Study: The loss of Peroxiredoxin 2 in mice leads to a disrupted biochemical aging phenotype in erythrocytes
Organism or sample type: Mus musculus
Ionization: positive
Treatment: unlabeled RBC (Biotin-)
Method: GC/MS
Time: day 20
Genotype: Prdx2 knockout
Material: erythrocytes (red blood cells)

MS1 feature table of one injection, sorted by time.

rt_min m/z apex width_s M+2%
15.29 96.7 8.3e4 1 -
15.29 133.3 9.8e4 2 -
15.30 148.5 6.5e4 3 -
15.30 250.1 6.4e4 1 -
15.30 149.2 7.9e4 2 -
15.30 266.5 7.3e4 2 -
15.30 131.1 7.2e4 8 -
15.30 78.0 6.9e4 2 -
15.31 279.8 7.5e4 2 -
15.32 146.1 9.1e4 6 -
15.32 134.0 7.5e4 2 -
15.32 299.1 6.8e4 3 -
15.32 220.7 9.7e4 2 -
15.32 190.4 9.3e4 2 -
15.32 328.1 8.6e4 2 -
15.33 326.1 9.6e4 4 -
15.33 132.0 7.7e4 1 -
15.33 204.3 6.8e4 3 -
15.33 197.3 6.6e4 2 -
15.34 430.0 1.2e5 1 -
15.34 71.4 8.5e4 1 -
15.35 339.1 8.4e4 2 -
15.35 269.1 6.8e4 2 -
15.35 194.2 6.5e4 1 -
15.35 132.5 1.7e5 2 -
15.35 192.5 9.8e4 1 -
15.35 251.0 8.6e4 2 -
15.36 415.1 1.2e5 2 -
15.36 119.1 7.1e4 2 -
15.37 95.3 6.7e4 3 -
15.37 210.2 9.0e4 1 -
15.37 339.7 6.9e4 2 -
15.37 266.2 1.0e5 8 -
15.37 279.2 6.8e4 2 -
15.38 195.1 7.0e4 3 -
15.39 327.2 1.4e5 2 -
15.39 250.8 7.4e4 2 -
15.39 327.0 1.6e5 3 -
15.40 192.1 1.4e5 2 -
15.40 129.1 8.2e4 2 -
15.40 149.1 1.1e5 3 -
15.40 280.6 3.0e5 1 -
15.41 265.8 6.4e4 3 -
15.41 96.1 3.1e5 5 -
15.41 190.6 1.8e5 3 -
15.42 431.2 7.7e4 2 -
15.42 340.2 7.6e4 2 -
15.42 118.8 8.4e4 3 -
15.42 204.6 8.2e4 7 -
15.43 176.2 6.5e4 3 -
15.43 71.6 7.4e4 1 -
15.44 344.1 8.0e4 2 -
15.44 129.0 7.6e4 2 -
15.44 401.2 7.5e4 2 -
15.44 119.2 7.3e4 4 -
15.44 343.1 1.3e5 6 -
15.44 340.1 8.5e4 3 -
15.44 57.1 6.7e4 2 -
15.45 103.0 6.8e4 4 -
15.46 415.1 9.1e4 2 -
15.46 324.6 9.3e4 2 -
15.47 72.1 8.1e4 2 -
15.47 120.1 6.5e4 1 -
15.47 399.3 6.6e4 1 -
15.47 132.3 6.4e4 2 -
15.48 194.1 6.8e4 2 -
15.48 179.0 6.4e4 5 -
15.49 197.2 8.4e4 1 -
15.49 430.3 1.0e5 2 -
15.49 253.1 7.4e4 3 -
15.49 145.3 8.5e4 2 -
15.50 146.3 9.8e4 2 -
15.50 77.1 8.2e4 2 -
15.50 95.7 1.7e5 2 -
15.50 134.3 7.3e4 6 -
15.51 119.0 8.3e4 4 -
15.51 97.0 7.8e4 4 -
15.51 401.2 7.2e4 2 -
15.51 280.4 1.5e5 3 -
15.51 327.9 9.3e4 2 -
15.52 72.5 2.3e5 3 -
15.52 165.1 6.7e4 1 -
15.52 279.9 7.5e4 6 -
15.52 221.1 2.0e5 7 -
15.52 325.1 1.7e5 4 -
15.52 103.0 7.1e4 1 -
15.53 326.1 1.0e5 1 -
15.53 55.2 7.1e4 4 -
15.53 114.9 6.8e4 2 -
15.54 266.1 7.0e4 5 -
15.54 249.3 7.5e4 3 -
15.55 269.1 7.0e4 1 -
15.55 279.2 6.8e4 2 -
15.55 284.2 7.7e4 2 -
15.55 129.1 7.0e4 2 -
15.56 190.5 1.0e5 1 -
15.56 192.0 7.1e4 2 -
15.56 222.2 6.8e4 9 -
15.56 203.7 6.5e4 2 -
15.56 95.2 6.4e4 4 -
15.57 72.1 1.6e5 1 -
15.57 96.9 7.0e4 3 -
15.57 204.7 1.4e5 4 -
15.57 430.2 9.2e4 2 -
15.57 132.1 7.6e4 6 -
15.57 71.6 6.8e4 2 -
15.58 251.1 9.7e4 4 -
15.58 210.1 9.2e4 6 -
15.58 356.1 8.9e4 2 -
15.58 146.1 7.2e4 7 -
15.58 280.4 1.0e5 2 -
15.59 340.3 1.3e5 1 -
15.59 119.0 8.2e4 4 -
15.59 279.3 6.6e4 3 -
15.59 328.0 7.7e4 1 -
15.59 161.2 7.3e4 1 -
15.60 428.8 9.2e4 2 -
15.60 194.2 7.9e4 1 -
15.60 129.1 7.5e4 1 -
15.61 266.3 7.3e4 1 -
15.61 134.9 6.7e4 2 -
15.61 327.2 8.6e4 2 -
15.62 354.9 1.4e5 2 -
15.62 146.5 9.4e4 2 -
15.63 283.1 2.1e5 14 -
15.63 189.2 7.3e4 2 -
15.63 203.3 7.1e4 1 -
15.64 205.5 1.6e5 8 -
15.64 249.1 1.2e5 4 -
15.64 339.2 8.7e4 2 -
15.64 329.1 6.9e4 1 -
15.64 163.3 6.9e4 4 -
15.64 251.1 8.9e4 2 -
15.64 401.1 8.7e4 3 -
15.64 118.2 8.4e4 1 -
15.64 117.1 1.1e5 2 -
15.64 135.1 1.1e5 2 -
15.65 177.4 8.8e4 1 -
15.65 77.1 7.8e4 5 -
15.66 266.2 6.8e4 4 -
15.67 431.3 7.3e4 2 -
15.67 204.2 1.1e5 2 -
15.67 340.5 1.0e5 1 -
15.68 163.2 7.0e4 1 -
15.68 279.8 8.5e4 6 -
15.69 96.7 1.2e5 3 -
15.69 340.0 1.0e5 4 -
15.69 190.2 1.0e5 1 -
15.70 430.2 8.5e4 9 -
15.71 310.9 6.7e4 1 -
15.71 355.1 1.5e5 3 -
15.71 328.3 7.4e4 3 -
15.72 162.6 9.0e4 2 -
15.72 222.2 7.0e4 3 -
15.72 192.2 1.6e5 3 -
15.72 131.1 9.2e4 2 -
15.72 295.2 6.4e4 1 -
15.72 146.6 2.3e5 2 -
15.72 135.0 8.4e4 3 -
15.72 356.2 6.8e4 3 -
15.73 220.3 7.1e4 1 -
15.73 264.8 1.3e5 2 -
15.73 251.1 7.8e4 2 -
15.73 340.3 7.7e4 2 -
15.73 125.1 6.5e4 1 -
15.74 206.0 2.2e5 2 -
15.74 355.0 1.1e5 2 -
15.74 118.7 8.9e4 2 -
15.74 194.2 7.2e4 1 -
15.75 327.3 1.3e5 1 -
15.75 95.6 1.0e5 3 -
15.75 71.2 6.7e4 2 -
15.76 131.1 7.9e4 3 -
15.76 130.7 6.5e4 3 -
15.76 210.2 7.0e4 2 -
15.76 223.2 6.9e4 1 -
15.77 205.1 1.4e5 11 -
15.77 163.0 7.4e4 3 -
15.77 266.5 8.4e4 2 -
15.77 55.2 7.3e4 3 -
15.78 146.0 1.1e5 3 -
15.78 220.8 8.4e4 3 -
15.79 326.0 1.4e5 2 -
15.79 115.1 7.3e4 1 -
15.79 165.2 7.0e4 2 -
15.80 190.4 8.8e4 3 -
15.80 328.1 6.6e4 3 -
15.80 269.1 6.6e4 2 -
15.81 340.2 1.2e5 2 -
15.81 95.6 1.2e5 3 -
15.81 339.1 7.7e4 3 -
15.81 204.3 7.7e4 3 -
15.81 145.4 6.9e4 1 -
15.82 132.2 8.0e4 1 -
15.82 117.0 7.5e4 5 -
15.82 399.0 6.5e4 2 -
15.83 176.8 8.7e4 1 -
15.84 249.1 9.0e4 1 -
15.84 149.3 7.1e4 1 -
15.84 356.0 6.4e4 1 -
